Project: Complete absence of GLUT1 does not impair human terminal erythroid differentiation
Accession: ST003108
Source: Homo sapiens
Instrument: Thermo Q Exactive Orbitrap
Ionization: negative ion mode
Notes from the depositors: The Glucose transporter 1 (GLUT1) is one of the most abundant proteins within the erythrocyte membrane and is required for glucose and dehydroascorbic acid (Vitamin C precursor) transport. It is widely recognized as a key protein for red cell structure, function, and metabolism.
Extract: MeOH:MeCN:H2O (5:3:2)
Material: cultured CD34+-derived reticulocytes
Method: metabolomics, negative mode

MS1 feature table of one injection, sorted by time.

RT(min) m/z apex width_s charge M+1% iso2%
0.58 525.0728 3.8e4 1 - - -
0.58 201.0507 3.5e4 3 - - -
0.58 447.0313 2.7e4 2 - - -
0.58 290.9664 2.4e4 4 - - -
0.58 138.9787 2.2e4 2 - - -
0.58 203.0663 2.0e4 2 - - -
0.58 442.0164 2.0e4 3 - - -
0.58 317.1098 1.6e4 2 - - -
0.58 454.9757 1.5e4 2 - - -
0.58 175.0349 1.4e4 3 - - -
0.59 390.8998 5.6e4 2 - - -
0.59 196.9498 5.2e4 1 - - -
0.59 304.0611 4.9e4 3 - - -
0.59 303.0943 4.9e4 2 - - -
0.59 412.8691 4.6e4 1 - - -
0.59 585.0764 4.1e4 2 - - -
0.59 274.1041 4.1e4 2 - - -
0.59 603.9650 4.0e4 2 - - -
0.59 391.0943 3.3e4 2 - - -
0.59 103.0385 3.0e4 2 - - -
0.59 326.9884 3.0e4 2 - - -
0.59 130.0212 3.0e4 2 - - -
0.59 186.9889 2.8e4 4 - - -
0.59 450.1182 2.6e4 3 - - -
0.59 180.8584 2.5e4 3 - - -
0.59 284.9778 2.2e4 2 - - -
0.59 177.8587 2.0e4 2 - - -
0.59 359.0148 1.8e4 2 - - -
0.59 88.9864 1.8e4 1 - - -
0.59 445.0529 1.6e4 2 - - -
0.59 219.0614 1.6e4 2 - - -
0.59 722.1462 1.5e4 2 - - -
0.59 79.9652 1.3e4 2 - - -
0.59 182.8606 1.0e4 2 - - -
0.59 527.9699 6.1e4 3 - - -
0.59 188.8650 5.1e4 1 - - -
0.59 193.9780 4.9e4 1 - - -
0.59 266.0043 4.9e4 1 - - -
0.59 72.9414 4.8e4 2 - - -
0.59 276.0833 3.9e4 2 - - -
0.59 251.9887 3.7e4 1 - - -
0.59 260.0885 3.6e4 2 - - -
0.59 250.0926 3.5e4 3 - - -
0.59 72.9914 3.3e4 2 - - -
0.59 73.0278 2.8e4 2 - - -
0.59 199.0003 2.3e4 3 - - -
0.59 167.9959 1.9e4 1 - - -
0.59 197.8942 1.8e4 2 - - -
0.59 247.0929 1.7e4 1 - - -
0.60 192.8884 3.6e4 1 - - -
0.60 89.9680 3.3e4 1 - - -
0.60 75.0071 5.3e4 3 - - -
0.60 719.1485 3.7e4 2 - - -
0.61 120.9262 4.6e4 1 - - -
0.61 248.8630 3.9e4 2 - - -
0.61 272.0884 3.9e4 2 - - -
0.62 255.2328 6.2e4 2 - - -
0.62 502.9988 6.1e4 1 - - -
0.62 340.9339 6.1e4 1 - - -
0.62 496.9252 6.0e4 1 - - -
0.62 200.9717 6.0e4 1 - - -
0.62 298.8868 5.9e4 2 - - -
0.62 193.0641 5.6e4 1 - - -
0.62 246.8738 5.6e4 1 - - -
0.62 342.8922 5.1e4 1 - - -
0.62 437.0080 4.8e4 1 - - -
0.62 260.8891 4.3e4 2 - - -
0.62 254.9258 3.8e4 3 - - -
0.62 134.0457 3.7e4 6 - - -
0.62 566.1585 2.6e4 1 - - -
0.62 242.0787 2.1e4 3 - - -
0.63 235.0749 6.0e4 1 - - -
0.63 403.0552 5.9e4 2 - - -
0.63 461.0146 5.8e4 1 - - -
0.63 364.9394 5.6e4 4 - - -
0.63 527.0434 5.4e4 1 - - -
0.63 189.0870 5.2e4 1 - - -
0.63 488.9832 5.1e4 1 - - -
0.63 485.0584 5.0e4 2 - - -
0.63 483.0999 4.9e4 2 - - -
0.63 364.1174 4.2e4 1 - - -
0.63 499.0116 4.2e4 2 - - -
0.63 551.0879 4.1e4 1 - - -
0.63 417.0714 4.1e4 1 - - -
0.63 259.0732 3.9e4 2 - - -
0.63 543.0173 3.9e4 1 - - -
0.63 171.0188 3.7e4 2 - - -
0.63 416.9532 3.5e4 4 - - -
0.63 322.9312 3.4e4 6 - - -
0.63 448.9952 3.4e4 1 - - -
0.63 523.0558 3.3e4 3 - - -
0.63 518.9725 3.2e4 1 - - -
0.63 639.0914 2.9e4 1 - - -
0.63 553.0460 2.7e4 3 - - -
0.63 143.1063 2.7e4 1 - - -
0.63 143.0700 2.5e4 3 - - -
0.63 430.9685 2.4e4 4 - - -
0.64 182.0422 3.9e4 2 - - -
0.64 196.0581 2.5e4 1 - - -
0.64 539.0305 2.1e4 3 - - -
0.64 306.0180 1.7e4 2 - - -
0.64 457.0273 4.1e4 3 - - -
0.64 258.0561 3.9e4 2 - - -
0.64 328.8379 1.4e4 2 - - -
0.64 516.8881 1.3e4 4 - - -
0.65 100.0388 1.8e4 2 - - -
0.65 525.0143 1.5e4 3 - - -
0.66 387.0259 5.5e4 5 - - -
0.66 116.0701 5.3e4 1 - - -
0.66 129.0542 3.9e4 3 - - -
0.66 256.9024 2.6e4 4 - - -
0.66 338.9053 2.0e4 4 - - -
0.66 215.0504 1.5e4 4 - - -
0.66 448.9009 1.3e4 3 - - -
0.66 485.0027 1.3e4 5 - - -
0.66 222.0489 1.3e4 3 - - -
0.66 434.8851 1.2e4 5 - - -
0.66 612.9067 1.1e4 4 - - -
0.66 404.9342 9.4e3 4 - - -
0.67 322.8926 5.3e4 7 - - -
0.67 336.9084 5.2e4 6 - - -
0.67 224.9776 3.8e4 7 - - -
0.67 308.9158 3.2e4 7 - - -
0.67 388.9218 2.8e4 4 - - -
0.67 402.9372 2.6e4 5 - - -
0.67 418.9115 2.4e4 5 - - -
0.67 374.9061 2.3e4 6 - - -
0.67 514.9298 2.0e4 4 - - -
0.67 324.8898 2.0e4 9 - - -
0.67 500.9144 1.8e4 4 - - -
0.67 352.8823 1.7e4 5 - - -
0.67 554.8859 1.6e4 5 - - -
0.67 484.9403 1.4e4 4 - - -
0.67 420.8697 1.3e4 6 - - -
0.67 270.8794 1.1e4 8 - - -
0.67 636.8888 9.1e3 3 - - -
0.67 284.8949 8.7e3 5 - - -
0.67 490.8539 6.8e3 7 - - -
0.67 404.8956 2.5e4 6 - - -
0.67 472.8830 2.1e4 6 - - -
0.67 458.8676 1.6e4 7 - - -
0.67 456.9094 1.4e4 4 - - -
0.67 570.8598 1.2e4 4 - - -
0.67 582.9172 1.1e4 4 - - -
0.67 420.9085 1.0e4 4 - - -
0.67 720.8516 7.5e3 2 - - -
0.67 422.8672 6.3e3 5 - - -
0.68 456.9715 4.8e4 5 - - -
0.68 455.0132 3.6e4 5 - - -
0.68 576.9720 2.1e4 4 - - -
0.68 469.0286 1.9e4 4 - - -
0.68 562.9562 1.7e4 5 - - -
0.68 338.8665 1.6e4 8 - - -
0.68 486.9609 1.6e4 5 - - -
0.68 474.8415 1.5e4 7 - - -
0.68 590.9880 1.5e4 4 - - -
0.68 488.8570 1.5e4 7 - - -
0.68 608.8579 1.2e4 4 - - -
0.68 624.8314 1.2e4 5 - - -
0.68 704.9393 1.1e4 3 - - -
0.68 638.8476 1.1e4 5 - - -
0.68 622.8738 1.1e4 4 - - -
0.68 392.8768 9.8e3 8 - - -
0.68 376.9024 9.1e3 8 - - -
0.68 650.9666 8.8e3 3 - - -
0.68 650.9046 8.4e3 3 - - -
0.68 702.9809 8.2e3 3 - - -
0.68 558.8416 7.7e3 4 - - -
0.68 680.8947 7.7e3 2 - - -
0.68 408.8509 6.9e3 7 - - -
0.68 460.8640 6.8e3 8 - - -
0.68 654.8217 6.6e3 4 - - -
0.68 458.9057 6.0e3 4 - - -
0.68 498.9249 5.5e3 3 - - -
0.69 440.9974 6.0e4 5 1 12 -
0.69 442.9558 5.8e4 5 - - -
0.69 510.9429 5.0e4 5 - - -
0.69 482.9117 4.8e4 6 1 14 -
0.69 508.9846 4.1e4 4 - - -
0.69 480.9534 4.0e4 5 - - -
0.69 494.9690 3.7e4 5 - - -
0.69 538.9744 3.7e4 5 - - -
0.69 320.9966 3.7e4 7 - - -
0.69 470.9871 3.6e4 5 - - -
0.69 578.9305 3.3e4 4 - - -
0.69 564.9145 3.2e4 5 - - -
0.69 592.9463 3.0e4 4 - - -
0.69 523.0004 3.0e4 4 - - -
0.69 540.9325 2.7e4 5 - - -
0.69 402.9997 2.7e4 6 - - -
0.69 594.9045 2.6e4 4 - - -
0.69 444.9140 2.4e4 6 - - -
0.69 458.9298 2.4e4 6 - - -
0.69 554.9482 2.4e4 4 - - -
0.69 552.9902 2.2e4 5 - - -
0.69 472.9451 2.2e4 5 - - -
0.69 622.9355 2.0e4 6 - - -
0.69 390.8801 1.9e4 8 - - -
0.69 648.8767 1.8e4 5 - - -
0.69 632.9025 1.7e4 5 - - -
